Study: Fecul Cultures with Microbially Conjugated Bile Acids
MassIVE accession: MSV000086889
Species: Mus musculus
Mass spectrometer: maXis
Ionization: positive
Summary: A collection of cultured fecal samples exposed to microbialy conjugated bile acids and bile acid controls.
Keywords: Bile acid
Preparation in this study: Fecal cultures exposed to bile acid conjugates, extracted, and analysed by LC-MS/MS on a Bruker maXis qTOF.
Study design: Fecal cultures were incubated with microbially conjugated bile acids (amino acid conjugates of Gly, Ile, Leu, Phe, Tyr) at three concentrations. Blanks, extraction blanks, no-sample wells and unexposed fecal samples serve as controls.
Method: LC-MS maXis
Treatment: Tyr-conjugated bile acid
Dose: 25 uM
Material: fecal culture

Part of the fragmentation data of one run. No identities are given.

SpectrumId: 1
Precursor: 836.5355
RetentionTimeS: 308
mz_array: [353.2455,354.2493,371.2549,389.2650,390.2708,429.2584,430.2623,431.2659,447.2697,448.2730,836.5345]
intensity_array: [5,3,2,3,3,100,30,4,29,9,3]

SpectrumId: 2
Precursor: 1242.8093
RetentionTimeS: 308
mz_array: [354.2470,389.2657,390.2668,407.2798,424.3031,425.3064,426.3084,429.2582,430.2630,431.2659,447.2672,448.2746,813.5494,814.5519,815.5602,816.5595,830.5807,831.5782,832.5831,833.5842,835.5310,836.5339,837.5344,838.5423]
intensity_array: [2,6,5,3,35,27,9,47,15,2,14,2,3,7,8,4,3,9,8,2,100,55,16,4]

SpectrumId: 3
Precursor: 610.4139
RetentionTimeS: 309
mz_array: [195.1352,209.1298,225.1652,245.1512,246.1612,253.1597,271.1676,272.1745,285.1848,317.2200,335.2352,336.2386,353.2445,354.2489,355.2460,371.2542,372.2578,373.2624,389.2647,390.2705,391.2684,407.2785,424.2953]
intensity_array: [2,3,2,10,3,4,16,4,2,3,26,7,100,30,3,42,14,2,69,12,4,4,2]

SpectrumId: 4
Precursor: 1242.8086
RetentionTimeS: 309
mz_array: [353.2407,354.2458,389.2619,390.2722,408.2766,424.3038,425.3056,426.3102,429.2588,430.2642,431.2712,447.2705,448.2708,813.5576,814.5521,815.5557,816.5599,831.5873,832.5775,833.5876,835.5334,836.5365,837.5436,838.5433]
intensity_array: [3,4,6,5,2,34,26,10,65,16,3,13,3,2,9,9,3,6,7,2,100,52,14,3]

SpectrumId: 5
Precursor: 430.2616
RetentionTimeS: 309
mz_array: [113.0506,131.0829,133.1033,137.0954,143.0836,171.1122,180.1075,187.1478,196.1240,197.1267,199.1409,209.1222,213.1674,229.1610,230.1573,248.1641,275.1785,279.2046,285.0332,307.2377,311.1923,326.2550,335.2336,353.2655,355.2640,371.2603,411.2386,430.2646]
intensity_array: [13,15,15,13,23,17,15,19,13,41,13,15,13,20,16,15,15,13,14,13,13,13,21,14,18,14,23,100]

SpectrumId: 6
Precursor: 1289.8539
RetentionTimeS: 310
mz_array: [125.0977,424.3022,425.3085,426.3055,429.2540,430.2630,482.2507,813.5469,814.5599,815.5467,830.5746,831.5862,832.5767,835.5322,836.5358,837.5529,888.5281,896.5082,1018.8512,1284.7749]
intensity_array: [7,79,25,10,7,10,8,21,18,8,95,46,17,100,8,5,7,7,7,7]

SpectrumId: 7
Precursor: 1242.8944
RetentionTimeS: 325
mz_array: [355.2612,373.2707,374.2733,391.2830,426.3184,427.3226,428.3257,431.2727,799.5685,817.5796,818.5815,819.5849,820.5860,834.6072,835.6100,836.6157,839.5599]
intensity_array: [3,14,3,3,92,25,4,2,4,100,53,15,2,54,29,9,6]

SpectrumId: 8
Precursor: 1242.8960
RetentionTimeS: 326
mz_array: [355.2604,373.2719,374.2740,391.2825,426.3187,427.3224,428.3246,799.5669,817.5781,818.5822,819.5849,834.6042,835.6099,836.6097,839.5604]
intensity_array: [3,11,3,2,77,20,3,4,100,52,14,55,30,7,7]

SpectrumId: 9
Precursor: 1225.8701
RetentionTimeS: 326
mz_array: [355.2619,356.2656,373.2722,374.2762,391.2829,781.5628,799.5734,800.5775,817.5848,818.5883,819.5897,820.5943]
intensity_array: [12,3,47,12,6,3,13,7,100,53,14,2]

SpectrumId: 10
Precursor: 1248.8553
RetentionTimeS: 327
mz_array: [355.2610,373.2697,374.2762,426.3188,427.3233,428.3248,429.3233,431.2735,432.2774,449.2852,817.5779,818.5826,819.5854,820.5872,834.6018,835.6112,836.6063,837.6168,839.5616,840.5631,841.5690,842.5637,855.5179]
intensity_array: [5,14,7,39,34,10,2,44,11,3,18,39,29,11,6,18,15,7,100,54,18,4,3]

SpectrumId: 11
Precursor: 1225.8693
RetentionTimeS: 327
mz_array: [355.2606,356.2636,373.2714,374.2747,391.2819,781.5571,799.5687,800.5715,801.5764,817.5787,818.5819,819.5850,820.5862]
intensity_array: [13,3,48,13,6,3,13,7,2,100,52,15,2]

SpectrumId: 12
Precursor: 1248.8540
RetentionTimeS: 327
mz_array: [355.2593,356.2684,373.2727,374.2753,391.2830,426.3197,427.3224,428.3253,429.3284,431.2757,432.2767,449.2821,817.5841,818.5840,819.5871,820.5848,821.6003,834.6106,835.6083,836.6133,837.6212,839.5616,840.5659,841.5670,842.5670,855.5258]
intensity_array: [6,4,10,8,2,34,33,11,2,44,10,2,16,42,28,10,3,6,18,16,5,100,56,15,4,3]

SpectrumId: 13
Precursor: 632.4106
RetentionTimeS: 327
mz_array: [161.1290,173.1276,199.1428,223.0904,225.0707,227.1466,237.1463,245.1507,247.1685,319.2426,337.2477,355.2617,356.2621,357.2666,373.2707,374.2744,401.2456,410.2527,419.2639,428.7695,431.2724,432.2794,437.2811,447.2248,449.2869,465.2505,466.2599,483.2602]
intensity_array: [2,2,2,4,2,2,2,3,3,4,6,100,31,5,49,20,3,3,4,5,10,5,2,3,3,10,7,3]

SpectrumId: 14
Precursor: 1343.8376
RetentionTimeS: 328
mz_array: [356.2665,431.2795,839.4769,839.5636,840.5619,841.5703,937.5274]
intensity_array: [2,2,2,100,45,19,3]

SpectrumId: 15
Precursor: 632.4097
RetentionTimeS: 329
mz_array: [77.0369,97.0609,139.0672,140.0439,213.1592,215.1851,271.1708,281.1202,319.2432,337.2471,353.2020,355.2618,356.2596,357.2782,372.2485,373.2721,374.2708,375.2733,419.2615,419.7609,428.2525,431.2770,447.2490,465.2546,466.2569,605.4310,607.3867,632.4093]
intensity_array: [5,5,5,5,8,5,5,5,5,8,6,100,29,9,5,38,13,8,5,6,8,22,7,38,6,5,6,6]

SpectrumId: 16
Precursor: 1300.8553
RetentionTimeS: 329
mz_array: [431.2836,432.2773,489.2330,835.6053,837.5364,839.5643,840.5636,841.5800,842.5793,855.5137,892.5718,893.5592,894.5646,897.5215]
intensity_array: [8,3,11,4,3,100,54,14,2,2,10,4,3,18]

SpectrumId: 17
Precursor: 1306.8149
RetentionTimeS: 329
mz_array: [431.2786,432.3024,489.2346,490.2337,491.2276,492.2316,589.2917,839.5592,840.5685,841.5782,842.5652,861.5469,862.5463,893.5825,894.5559,897.5174,898.5244,899.5184,900.5248,901.5258]
intensity_array: [4,3,57,10,18,4,2,23,31,18,3,12,6,2,4,100,68,58,21,6]

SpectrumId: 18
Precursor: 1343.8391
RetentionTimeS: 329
mz_array: [431.2737,822.9247,838.5489,839.5603,840.5647,841.5791,843.5577,856.3882,895.4823]
intensity_array: [6,2,3,100,37,12,2,2,2]

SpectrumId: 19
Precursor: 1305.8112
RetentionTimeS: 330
mz_array: [432.2685,489.2393,490.2369,491.2282,839.5459,840.5657,841.5649,842.5549,861.5351,897.5230,898.5380,899.5367,900.5243,901.5292]
intensity_array: [6,64,10,13,12,35,10,6,10,100,37,45,9,13]

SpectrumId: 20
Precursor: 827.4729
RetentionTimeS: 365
mz_array: [123.0453,125.0191,181.0860,193.0114,209.0728,225.1114,235.1292,237.1095,237.1429,307.1494,311.0742,325.1551,335.2294,397.2137,406.1290,411.1566,413.1984,415.1864,415.2121,437.1938,437.2557,438.1926,439.2040,442.7394,453.1655]
intensity_array: [6,6,12,6,9,5,6,5,6,10,6,9,5,12,6,7,16,12,12,100,6,19,6,7,8]

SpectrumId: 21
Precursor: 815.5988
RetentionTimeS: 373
mz_array: [113.0578,159.1143,165.0581,173.1255,184.0684,255.1239,259.1683,275.1972,311.1461,327.2294,337.2512,338.2494,343.1670,357.1779,357.2821,358.2756,369.2762,370.2786,371.2852,383.1671,387.2861,388.2914,389.2993,392.1747,405.2914,421.2474,423.1941,427.2132]
intensity_array: [3,5,4,3,8,3,4,4,4,4,10,8,3,3,10,4,100,37,7,3,92,18,5,3,6,5,4,4]

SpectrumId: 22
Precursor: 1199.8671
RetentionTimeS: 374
mz_array: [415.2805,416.2834,417.2867,433.2903,434.2948,807.5765,808.5795,809.5823,810.5827]
intensity_array: [100,27,3,17,4,93,53,15,3]

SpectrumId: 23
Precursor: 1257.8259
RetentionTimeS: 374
mz_array: [357.2744,358.2818,437.2722,473.2390,474.2401,475.2340,476.2301,808.5514,809.5893,829.5579,865.5321,866.5468,867.5242,869.5160]
intensity_array: [4,3,3,100,24,37,2,3,2,5,23,18,10,3]

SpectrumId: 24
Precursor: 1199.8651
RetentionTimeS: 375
mz_array: [415.2794,416.2827,417.2845,433.2911,434.2952,807.5721,808.5754,809.5777]
intensity_array: [96,24,3,15,3,100,52,13]

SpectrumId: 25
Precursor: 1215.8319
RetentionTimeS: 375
mz_array: [431.2531,432.2530,433.2507,823.5363,824.5432,825.5465,827.5434]
intensity_array: [32,11,2,100,57,16,2]

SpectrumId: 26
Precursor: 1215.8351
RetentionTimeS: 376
mz_array: [431.2537,432.2581,823.5358,824.5437,825.5424,827.5192]
intensity_array: [32,8,100,47,14,3]

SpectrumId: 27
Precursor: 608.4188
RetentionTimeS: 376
mz_array: [97.0625,101.0573,115.0758,135.1150,137.1008,177.1083,177.1341,181.1187,185.0883,195.1334,199.0991,213.0713,215.1679,225.1104,229.1919,233.0686,273.1254,301.2090,321.2444,339.2693,340.2767,357.2773,358.2819,394.2660,404.2650,412.2714,449.2462,608.4158]
intensity_array: [5,3,3,3,3,3,3,6,3,8,5,4,4,3,4,3,3,3,3,3,6,100,39,4,3,4,7,4]

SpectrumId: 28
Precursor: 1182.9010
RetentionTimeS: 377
mz_array: [339.2656,357.2758,358.2795,359.2824,375.2862,376.2897,377.2928,393.2972,394.3016,767.5790,768.5823,769.5857,785.5898,786.5931,787.5963,788.5994]
intensity_array: [3,100,54,11,44,25,6,6,3,6,9,4,50,78,39,10]

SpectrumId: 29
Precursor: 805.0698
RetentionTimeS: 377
mz_array: [357.2775,358.2809,375.2891,410.3257,411.3276,413.2671,415.2803,416.2844,433.2915,434.2938,608.4185,608.9200]
intensity_array: [17,4,4,10,4,2,100,17,16,2,3,3]

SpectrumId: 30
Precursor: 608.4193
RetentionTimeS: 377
mz_array: [111.0811,123.0387,123.0813,151.1463,163.1445,181.1214,183.0992,189.1165,189.1622,197.1127,197.1342,215.1697,216.1803,225.1467,233.1597,254.1761,261.1835,321.2535,339.2720,357.2763,358.2797,359.2850,375.2862,402.7808,412.2662,449.2570,467.2749,599.9270]
intensity_array: [4,7,5,4,5,6,4,4,8,4,5,7,4,5,4,4,5,10,7,100,42,8,5,6,5,9,10,4]

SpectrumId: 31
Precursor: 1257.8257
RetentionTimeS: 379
mz_array: [471.2234,473.2374,474.2410,475.2351,476.2411,807.5638,829.5522,830.5424,865.5329,866.5347,867.5289,868.5293]
intensity_array: [5,100,23,32,5,2,3,2,20,9,9,3]

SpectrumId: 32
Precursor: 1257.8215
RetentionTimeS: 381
mz_array: [413.2787,471.2205,472.2255,473.2343,474.2397,475.2354,808.5908,830.5573,862.5071,863.5293,864.5154,865.5212,866.5162,867.5370,868.5220]
intensity_array: [4,47,14,100,32,30,6,7,4,14,7,22,7,13,4]

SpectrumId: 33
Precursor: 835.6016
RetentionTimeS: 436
mz_array: [115.0789,125.0973,141.0671,149.0922,171.0278,184.0719,184.1977,197.0859,233.1251,239.1697,278.1407,290.0945,323.1304,371.2805,372.2984,373.2971,389.1643,391.3112,402.0674,415.2228,427.1883,429.2938,430.2969,431.1857,447.3043,452.1509,459.2022,739.4521]
intensity_array: [4,5,4,4,4,58,4,5,5,4,5,4,4,5,6,4,5,4,5,4,6,100,27,6,11,4,5,5]

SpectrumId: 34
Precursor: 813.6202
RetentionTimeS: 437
mz_array: [184.0709,215.1716,217.1939,221.1165,241.1584,272.1306,276.0874,278.1825,295.1458,298.0905,339.2724,344.1336,371.2902,372.2990,373.3000,389.3023,407.2261,429.2952,487.2227,535.4128,552.5331]
intensity_array: [52,11,6,8,5,6,6,6,6,6,9,5,100,29,8,9,5,11,5,6,5]

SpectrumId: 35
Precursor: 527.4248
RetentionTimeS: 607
mz_array: [93.0697,97.0648,109.0985,123.0428,123.1132,125.0256,132.0988,137.0548,153.0517,166.0606,179.0669,181.0750,193.1223,195.0971,209.0716,211.0954,223.0906,225.0685,225.1055,237.1010,239.1187,281.0907,281.1264,283.1067,327.0932,327.1336,395.2377,527.4248]
intensity_array: [3,3,2,6,3,3,2,3,2,3,3,2,2,5,5,5,10,3,3,2,4,3,3,2,2,3,2,100]

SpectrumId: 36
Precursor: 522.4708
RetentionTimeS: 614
mz_array: [85.1009,107.0797,109.0988,110.1051,113.1323,123.1140,135.0820,137.0966,150.0592,159.1164,163.0694,191.1402,193.0483,211.2043,223.0992,237.1087,255.0816,267.0961,277.1720,279.1241,293.0938,294.1712,309.1706,321.1668,335.2214,376.2589,461.2345,461.3605]
intensity_array: [44,42,45,45,55,57,41,39,41,44,68,52,44,44,45,100,44,45,39,89,84,41,39,63,43,52,47,45]

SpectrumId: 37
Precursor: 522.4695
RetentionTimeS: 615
mz_array: [99.0872,99.1174,107.0837,109.0978,113.0222,117.0900,124.0467,126.1001,149.0885,181.0753,182.0856,183.0948,193.0842,195.0979,198.1914,209.0735,221.1115,237.1085,253.1027,253.1368,255.2695,266.2484,275.1623,281.0966,282.1298,313.3110,335.1740,393.2335]
intensity_array: [36,40,34,49,36,32,41,34,35,32,33,33,100,46,44,41,65,44,39,38,48,32,38,44,34,50,36,50]

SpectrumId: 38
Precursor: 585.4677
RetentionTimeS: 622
mz_array: [109.0981,121.0628,123.0389,137.0571,163.0772,181.0812,183.0587,191.0983,193.0758,194.0867,195.0949,197.0766,209.0767,220.0991,222.1204,235.1328,253.1031,255.1199,267.1210,281.0910,281.1420,293.1050,309.1141,323.1827,325.1528,343.1638,361.2687,585.4675]
intensity_array: [5,5,6,15,4,6,6,5,9,6,5,14,11,5,5,5,7,5,5,4,11,5,5,5,8,11,5,100]

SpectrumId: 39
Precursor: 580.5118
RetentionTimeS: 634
mz_array: [85.1005,109.0988,111.1149,117.0908,125.0180,141.1592,155.1403,191.1065,197.2205,207.1006,209.0819,219.0998,221.1122,223.0909,235.0840,249.1058,251.1193,267.1243,279.1178,295.1136,319.1902,321.2132,324.1483,325.1617,335.1353,335.1778,337.1902,393.1945]
intensity_array: [62,60,45,100,47,44,62,50,46,67,69,44,41,66,59,53,95,54,56,47,57,58,55,53,48,50,42,53]

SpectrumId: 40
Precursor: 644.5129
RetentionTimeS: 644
mz_array: [109.0997,123.0428,137.0580,149.1294,167.0401,169.0854,177.0887,179.0706,193.0964,195.0630,195.1021,209.0736,223.0904,237.1096,251.0824,253.0985,259.0946,261.1476,267.1212,313.1655,329.1576,339.1439,341.1631,369.1108,381.1789,397.1797,642.4946,644.5182]
intensity_array: [7,21,12,6,7,8,6,10,8,6,7,12,6,10,7,7,8,6,7,6,15,6,6,7,6,7,6,100]

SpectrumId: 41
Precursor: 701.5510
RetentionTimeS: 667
mz_array: [123.0404,137.0562,165.0519,177.0836,193.0862,193.1176,195.0939,197.0797,207.1004,209.0793,209.1102,237.1077,253.1016,254.0979,255.1135,263.1271,271.1087,309.1231,343.1730,353.1877,365.1563,367.1729,369.1512,381.1872,385.1748,397.1821,441.2431,701.5503]
intensity_array: [2,2,2,1,2,2,5,3,2,3,2,5,2,1,2,1,2,1,1,1,1,2,1,2,2,2,2,100]

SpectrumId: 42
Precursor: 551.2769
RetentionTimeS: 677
mz_array: [121.0604,123.0403,137.0561,179.0674,181.0810,193.0850,195.0976,197.0782,209.0792,211.0919,221.1122,235.1279,237.1089,249.1084,251.0878,251.1253,253.1406,255.1215,263.1293,267.1188,279.1192,281.1348,293.1741,295.1176,307.1509,309.1315,309.1612,551.2796]
intensity_array: [28,86,100,36,68,74,47,51,52,30,28,34,70,30,36,42,30,51,29,38,38,30,40,41,45,35,38,30]

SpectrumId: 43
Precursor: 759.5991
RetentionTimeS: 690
mz_array: [123.0394,165.0477,166.0589,181.0831,183.0604,184.0748,197.0818,210.0785,239.0864,250.1154,251.1283,253.1038,253.1388,267.1152,271.1101,323.1440,325.1677,327.1384,341.1591,353.1527,354.1949,369.1897,383.1688,385.1956,387.2108,425.2352,443.2359,759.5994]
intensity_array: [18,9,10,13,12,11,11,20,9,10,10,16,12,21,10,14,9,9,11,12,9,10,11,19,9,10,10,100]

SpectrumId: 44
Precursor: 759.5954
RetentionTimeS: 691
mz_array: [99.0399,123.0389,137.0498,146.9977,195.0984,207.0997,223.0944,236.0970,237.1113,239.0905,253.1024,253.1447,269.1338,293.1254,295.1443,323.1443,341.1463,357.1498,385.1807,399.1892,401.1737,401.2159,414.1816,415.2109,429.1691,455.1768,459.2116,759.5920]
intensity_array: [5,7,10,5,9,6,5,5,11,14,9,7,6,9,8,7,5,6,12,5,9,9,6,6,5,6,6,100]

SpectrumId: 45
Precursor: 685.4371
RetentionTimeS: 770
mz_array: [121.0618,123.0402,137.0572,164.0794,165.0537,165.0922,177.0829,181.0821,191.0709,193.0810,195.0962,197.0780,211.0893,221.1145,222.0833,225.1055,235.1271,251.1233,255.1215,269.1388,311.1469,313.1580,329.1563,339.1486,341.1582,381.1721,399.1913,685.4380]
intensity_array: [6,8,8,6,10,7,9,16,7,10,11,11,6,11,6,6,6,13,17,7,7,7,11,6,7,7,7,100]

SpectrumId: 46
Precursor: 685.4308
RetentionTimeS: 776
mz_array: [92.0205,123.0404,137.0556,164.0770,177.0870,179.0677,181.0799,191.0293,193.0806,195.1008,197.0786,199.0541,209.0805,209.1114,222.1283,233.0361,237.1170,253.1051,255.1167,296.1659,311.1459,313.1562,369.1751,395.1664,408.2400,552.3120,669.5609,685.4354]
intensity_array: [3,4,11,4,3,8,11,8,4,5,8,3,8,4,4,3,6,3,4,3,3,4,3,3,3,4,3,100]

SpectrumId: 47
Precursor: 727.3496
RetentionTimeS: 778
mz_array: [99.0813,123.0403,132.9869,137.0513,153.1276,181.0819,192.0736,195.0954,237.1066,252.1222,253.1090,255.1156,267.1203,295.1523,299.1249,313.1707,339.1440,353.1403,365.1922,369.1817,370.2011,383.1270,395.1715,440.1922,441.2140,685.4272,686.4352,687.4348]
intensity_array: [7,16,9,9,7,13,7,11,9,9,8,13,10,18,8,12,7,10,8,9,7,9,8,9,9,100,78,12]

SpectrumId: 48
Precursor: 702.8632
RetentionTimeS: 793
mz_array: [95.0833,124.0933,158.9612,184.0745,195.0946,221.0077,226.9490,227.9567,251.1312,253.1213,270.9750,289.0610,294.9320,301.0232,311.1473,328.1370,362.9216,363.9276,430.9110,441.2347,563.5052]
intensity_array: [7,3,23,4,3,3,100,6,4,4,3,3,6,3,3,3,17,7,14,3,6]
